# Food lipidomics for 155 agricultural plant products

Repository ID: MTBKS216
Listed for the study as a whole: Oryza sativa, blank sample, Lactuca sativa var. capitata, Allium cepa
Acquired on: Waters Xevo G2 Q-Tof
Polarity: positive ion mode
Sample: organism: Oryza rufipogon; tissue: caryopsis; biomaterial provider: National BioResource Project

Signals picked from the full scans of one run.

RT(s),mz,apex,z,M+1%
816,227.0885,5.8e2,-,-
816,179.1074,8.7e2,-,-
816,269.1730,5.9e2,-,-
817,253.1436,9.7e2,-,-
817,197.1513,7.3e2,-,-
817,149.9356,1.5e3,-,-
817,260.1521,1.3e3,-,-
817,170.1332,1.0e3,-,-
817,157.0874,1.0e3,-,-
817,182.1903,9.3e2,-,-
817,229.1092,7.2e2,-,-
817,139.0526,9.8e2,-,-
817,241.1446,8.3e2,-,-
817,272.1521,8.2e2,-,-
817,228.2048,7.1e2,-,-
818,121.1031,6.8e2,-,-
818,255.1613,1.3e3,1,20
818,302.2001,7.4e2,-,-
818,181.1190,9.0e2,-,-
818,188.9607,1.3e3,-,-
818,251.1894,9.6e2,-,-
819,190.9527,1.1e3,-,-
819,151.1124,7.2e2,-,-
819,153.0940,7.2e2,-,-
819,258.1310,7.1e2,-,-
819,195.1313,9.8e2,-,-
819,244.1561,8.5e2,-,-
819,290.1896,7.0e2,-,-
819,237.1522,6.9e2,-,-
820,209.1181,1.2e3,-,-
820,253.1837,9.7e2,-,-
820,269.1771,7.0e2,-,-
820,181.1224,5.8e2,-,-
820,197.1180,1.1e3,-,-
820,105.9545,8.6e2,-,-
820,318.1880,7.4e2,-,-
820,267.1583,5.9e2,-,-
820,228.1986,1.2e3,-,-
820,187.0986,1.1e3,-,-
820,171.1032,1.1e3,-,-
820,251.1234,6.0e2,-,-
821,130.1630,8.2e2,-,-
821,255.1251,6.2e2,-,-
821,220.1542,6.1e2,-,-
821,181.0853,6.1e2,-,-
821,288.1809,1.3e3,-,-
821,141.0931,1.1e3,-,-
821,195.1031,8.0e2,-,-
821,235.1302,6.3e2,-,-
821,151.0972,6.3e2,-,-
821,246.1733,8.8e2,-,-
821,153.0906,6.6e2,-,-
821,283.1597,6.5e2,-,-
821,218.1463,5.9e2,-,-
821,223.1355,5.9e2,-,-
821,183.1027,1.9e3,-,-
821,213.1176,1.1e3,-,-
821,185.0787,6.5e2,-,-
822,228.1959,1.2e3,-,-
822,155.0730,7.9e2,-,-
822,244.1921,7.6e2,-,-
822,246.1426,6.7e2,-,-
822,185.1137,8.7e2,-,-
822,285.1742,7.3e2,-,-
822,269.1388,6.8e2,-,-
822,243.1227,7.5e2,-,-
822,109.0649,7.1e2,-,-
823,271.1506,8.9e2,-,-
823,199.1301,7.7e2,-,-
823,246.1693,5.9e2,-,-
823,260.1488,1.1e3,-,-
823,243.1280,7.6e2,-,-
823,193.1236,7.2e2,-,-
823,153.0936,8.3e2,-,-
823,127.0773,6.0e2,-,-
823,151.1017,5.9e2,-,-
824,267.1536,7.7e2,-,-
824,228.1266,7.4e2,-,-
824,241.1074,7.2e2,-,-
824,113.0603,6.1e2,-,-
824,201.1118,1.6e3,-,-
824,245.1369,8.0e2,-,-
824,185.1192,8.3e2,-,-
824,139.0537,8.0e2,-,-
824,139.1108,7.5e2,-,-
824,229.1452,1.5e3,-,-
824,141.0901,9.4e2,-,-
825,306.1877,1.3e3,-,-
825,225.1098,1.2e3,-,-
825,197.1180,1.1e3,-,-
825,211.0957,7.1e2,-,-
825,207.1636,6.5e2,-,-
825,190.9593,1.2e3,-,-
825,101.0598,1.1e3,-,-
825,139.0458,1.2e3,-,-
825,179.1108,9.1e2,-,-
826,170.1305,1.7e3,-,-
826,246.1762,6.6e2,-,-
826,267.1481,6.4e2,-,-
826,119.0918,6.0e2,-,-
826,213.1490,1.1e3,-,-
826,257.1387,6.0e2,-,-
826,223.1349,1.1e3,-,-
826,288.1835,9.0e2,-,-
826,241.1474,8.0e2,-,-
826,279.1578,7.0e2,-,-
826,318.1915,6.5e2,-,-
826,130.1584,5.8e2,-,-
826,228.2017,1.2e3,-,-
826,227.2039,6.5e2,-,-
827,213.1133,1.2e3,-,-
827,137.0978,6.3e2,-,-
827,182.1924,6.2e2,-,-
827,188.9593,1.3e3,-,-
827,262.1649,1.1e3,-,-
827,239.1303,7.4e2,-,-
827,195.1390,8.4e2,-,-
827,241.1429,7.6e2,-,-
828,157.0835,1.2e3,-,-
828,251.1621,1.1e3,-,-
828,201.1144,9.2e2,-,-
828,215.1293,6.6e2,-,-
828,171.1498,1.5e3,-,-
828,253.1469,1.2e3,1,23
828,123.0765,1.0e3,-,-
828,167.1074,1.2e3,-,-
828,260.1516,1.1e3,-,-
828,260.1879,6.1e2,-,-
828,141.0870,8.2e2,-,-
828,269.1402,7.4e2,-,-
829,185.0782,7.4e2,-,-
829,271.1607,7.2e2,-,-
829,169.1199,6.0e2,-,-
829,157.0876,1.2e3,-,-
829,269.1717,1.1e3,-,-
829,171.1051,9.0e2,-,-
829,211.0993,9.0e2,-,-
829,244.1571,7.8e2,-,-
829,274.1653,6.6e2,-,-
829,195.1246,9.9e2,-,-
829,199.0937,9.1e2,-,-
829,243.1248,7.0e2,-,-
830,245.1408,1.0e3,-,-
830,199.1324,1.2e3,-,-
830,255.1574,1.2e3,-,-
830,267.1179,7.9e2,-,-
830,187.0983,6.9e2,-,-
830,195.1181,6.3e2,-,-
830,229.2029,6.5e2,-,-
830,167.0731,6.1e2,-,-
830,129.1034,8.8e2,-,-
831,246.1674,6.2e2,-,-
831,234.1400,6.0e2,-,-
831,190.9573,1.4e3,-,-
831,179.1099,7.1e2,-,-
831,169.1244,6.7e2,-,-
831,213.1498,1.1e3,-,-
831,139.0535,1.0e3,-,-
831,241.1394,6.9e2,-,-
831,246.1712,9.2e2,-,-
831,185.0835,7.3e2,-,-
832,213.1163,9.1e2,-,-
832,391.2804,6.3e2,-,-
832,197.1562,6.0e2,-,-
832,170.1314,1.5e3,-,-
832,228.1996,1.2e3,-,-
832,171.1023,9.6e2,-,-
832,255.1671,6.7e2,-,-
832,195.1260,9.5e2,-,-
832,237.1500,1.1e3,-,-
832,188.9578,1.1e3,-,-
832,149.9367,8.8e2,-,-
832,213.1462,7.6e2,-,-
832,193.1204,6.9e2,-,-
832,165.0932,6.8e2,-,-
832,153.0896,6.0e2,-,-
832,235.1342,6.0e2,-,-
833,274.1689,8.8e2,-,-
833,283.1584,6.8e2,-,-
833,195.1372,1.1e3,-,-
833,253.1790,1.0e3,-,-
833,225.1508,8.3e2,-,-
833,251.1279,6.6e2,-,-
833,223.1405,6.6e2,-,-
834,251.1833,1.0e3,-,-
834,255.1221,7.2e2,-,-
834,195.1406,6.4e2,-,-
834,151.1141,5.8e2,-,-
834,201.1129,1.1e3,-,-
834,111.0810,7.4e2,-,-
834,171.1550,6.5e2,-,-
834,255.1987,1.3e3,-,-
834,185.1193,9.2e2,-,-
834,113.0606,7.7e2,-,-
835,244.1554,1.0e3,-,-
835,211.0924,8.7e2,-,-
835,181.1238,7.2e2,-,-
835,267.1613,6.9e2,-,-
835,255.1601,1.0e3,-,-
835,193.1243,8.5e2,-,-
